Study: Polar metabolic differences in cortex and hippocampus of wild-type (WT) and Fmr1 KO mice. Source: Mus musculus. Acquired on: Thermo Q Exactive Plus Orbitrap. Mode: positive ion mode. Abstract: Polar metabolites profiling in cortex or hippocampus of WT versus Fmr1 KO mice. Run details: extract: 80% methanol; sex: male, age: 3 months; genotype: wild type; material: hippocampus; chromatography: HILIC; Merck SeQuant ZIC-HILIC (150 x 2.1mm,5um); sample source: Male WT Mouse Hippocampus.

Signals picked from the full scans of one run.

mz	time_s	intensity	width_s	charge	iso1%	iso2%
74.097	232	3.7e6	12	-	-	-
88.076	234	2.6e6	34	-	-	-
150.055	234	1.8e6	16	1	11	-
168.065	234	1.5e6	22	1	10	-
530.529	238	1.4e6	7	1	31	-
144.982	238	1.3e6	6	-	-	-
123.055	241	5.1e6	10	-	-	-
150.112	241	4.4e6	32	1	7	-
268.119	241	2.7e6	32	1	12	-
268.115	245	2.9e6	24	1	9	-
269.101	247	5.1e6	32	-	-	-
123.055	247	4.8e6	9	-	-	-
268.104	248	3.6e8	32	1	11	1
113.107	248	1.4e6	17	-	-	-
479.191	250	1.6e6	34	1	26	-
113.107	254	1.5e6	6	-	-	-
114.066	255	2.1e6	4	-	-	-
74.097	255	1.8e6	9	-	-	-
178.122	257	9.6e6	73	-	-	-
158.096	258	7.7e6	6	1	12	-
123.055	258	4.3e6	16	-	-	-
155.154	258	2.1e6	6	1	10	-
530.529	258	1.6e6	9	1	42	-
157.079	258	1.5e6	11	-	-	-
215.154	258	1.3e6	7	-	-	-
144.982	258	1.3e6	7	-	-	-
113.108	261	1.5e6	7	-	-	-
120.081	262	2.9e6	6	-	-	-
74.097	264	2.8e6	22	-	-	-
86.097	264	1.3e6	6	-	-	-
88.076	265	2.6e6	10	-	-	-
137.059	267	1.5e6	27	1	5	-
115.070	267	1.4e6	7	-	-	-
137.046	267	1.1e6	9	-	-	-
136.062	268	7.2e7	30	1	5	-
113.108	268	1.7e6	29	-	-	-
123.055	271	4.2e6	6	-	-	-
88.076	273	2.5e6	6	-	-	-
219.142	274	4.2e6	32	-	-	-
158.117	274	2.6e6	10	-	-	-
530.529	274	1.2e6	6	1	37	-
220.118	275	5.7e7	36	1	10	1
123.055	275	4.3e6	10	-	-	-
202.107	275	3.0e6	36	-	-	-
121.084	275	1.5e6	9	-	-	-
88.076	277	2.4e6	10	-	-	-
242.100	277	1.3e6	24	-	-	-
218.139	278	3.9e7	33	-	-	-
167.089	278	2.4e6	9	-	-	-
184.097	278	1.4e6	39	-	-	-
114.069	278	1.2e6	10	1	9	-
115.070	280	3.8e6	16	-	-	-
166.072	280	2.1e6	22	-	-	-
114.066	281	8.4e7	20	1	0	-
113.035	283	3.4e6	4	-	-	-
74.097	283	1.9e6	6	-	-	-
245.149	283	1.2e6	30	-	-	-
241.154	287	1.2e7	37	1	14	1
157.079	288	1.5e6	9	-	-	-
212.095	290	1.8e7	116	1	7	-
103.054	290	6.8e6	10	1	9	-
144.982	290	6.7e6	6	-	-	-
158.117	290	5.9e6	17	1	10	-
229.154	290	4.1e6	33	1	12	-
146.980	290	3.0e6	9	-	-	-
155.154	290	1.7e6	7	1	9	-
112.051	290	1.3e6	7	-	-	-
138.055	290	1.2e6	26	-	-	-
149.060	290	1.1e6	17	-	-	-
120.081	291	8.2e7	17	1	9	-
166.086	291	7.4e7	17	1	10	-
88.076	291	2.8e6	10	-	-	-
118.065	291	2.1e6	13	1	10	8
131.049	291	1.1e6	10	1	12	-
171.076	293	1.3e6	39	-	-	-
113.108	294	1.7e6	7	-	-	-
171.113	296	1.8e6	204	-	-	-
113.035	297	6.5e6	19	-	-	-
141.066	300	8.4e6	33	1	6	-
88.076	300	3.2e6	11	-	-	-
302.124	300	3.2e6	13	1	14	-
144.102	300	3.1e6	7	-	-	-
138.043	300	3.1e6	7	-	-	-
95.061	300	2.2e6	36	-	-	-
180.032	301	4.6e6	23	1	6	5
148.097	301	2.0e6	10	-	-	-
113.035	304	3.5e6	7	-	-	-
158.081	304	3.0e6	40	1	8	-
113.108	304	2.1e6	13	-	-	-
88.076	306	3.1e6	28	-	-	-
137.040	307	2.6e6	13	-	-	-
119.035	307	1.2e6	9	-	-	-
112.051	310	9.5e6	18	1	5	10
155.154	310	5.8e6	6	-	-	-
157.079	310	5.0e6	6	-	-	-
171.149	310	4.3e6	23	-	-	-
215.154	310	3.8e6	6	-	-	-
185.110	310	2.1e6	7	-	-	-
530.529	310	1.6e6	9	-	-	-
104.107	310	1.3e6	6	-	-	-
